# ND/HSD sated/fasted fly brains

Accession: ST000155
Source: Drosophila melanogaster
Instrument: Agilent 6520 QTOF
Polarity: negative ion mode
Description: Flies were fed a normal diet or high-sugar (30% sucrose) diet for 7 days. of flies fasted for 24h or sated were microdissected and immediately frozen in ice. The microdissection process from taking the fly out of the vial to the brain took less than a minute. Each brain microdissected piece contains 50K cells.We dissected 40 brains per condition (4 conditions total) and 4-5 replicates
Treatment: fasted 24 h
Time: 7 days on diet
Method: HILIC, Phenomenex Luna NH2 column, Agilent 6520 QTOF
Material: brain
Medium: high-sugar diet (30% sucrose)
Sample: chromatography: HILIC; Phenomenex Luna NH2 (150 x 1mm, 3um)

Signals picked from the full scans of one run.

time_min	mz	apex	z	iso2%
23.71	431.834	7.5e2	-	-
23.71	168.963	6.5e2	-	-
23.73	838.744	8.4e2	-	-
23.75	332.890	9.2e2	-	-
23.76	984.005	8.3e2	-	-
23.78	701.798	8.3e2	-	-
23.78	276.932	8.0e2	-	-
23.80	276.879	7.1e2	-	-
23.81	442.019	1.7e3	-	-
23.81	314.897	1.1e3	-	-
23.81	630.792	8.0e2	1	-
23.81	235.920	6.9e2	-	-
23.83	716.755	7.4e2	-	-
23.85	252.925	1.1e3	-	-
23.86	296.882	7.3e2	-	-
23.86	217.004	6.8e2	-	-
23.88	614.783	7.7e2	-	-
23.88	313.905	6.8e2	-	-
23.88	340.890	6.8e2	-	-
23.88	192.947	6.3e2	-	-
23.90	196.908	1.5e3	-	-
23.90	596.815	1.3e3	-	-
23.90	655.790	1.1e3	-	-
23.90	452.828	7.2e2	-	-
23.90	491.801	6.9e2	-	-
23.91	371.867	1.0e3	-	-
23.91	1034.992	7.4e2	-	-
23.93	378.987	1.1e3	-	-
23.93	193.054	6.9e2	-	-
23.93	271.881	6.9e2	-	-
23.93	143.108	6.7e2	-	-
23.95	214.916	1.7e3	-	-
23.95	186.974	1.5e3	-	-
23.95	254.957	8.4e2	-	-
23.95	681.790	8.3e2	-	-
23.96	372.966	6.4e2	-	-
23.98	348.855	7.5e2	-	-
23.98	735.765	6.9e2	1	45
24.00	356.849	6.9e2	-	-
24.01	288.908	1.4e3	-	-
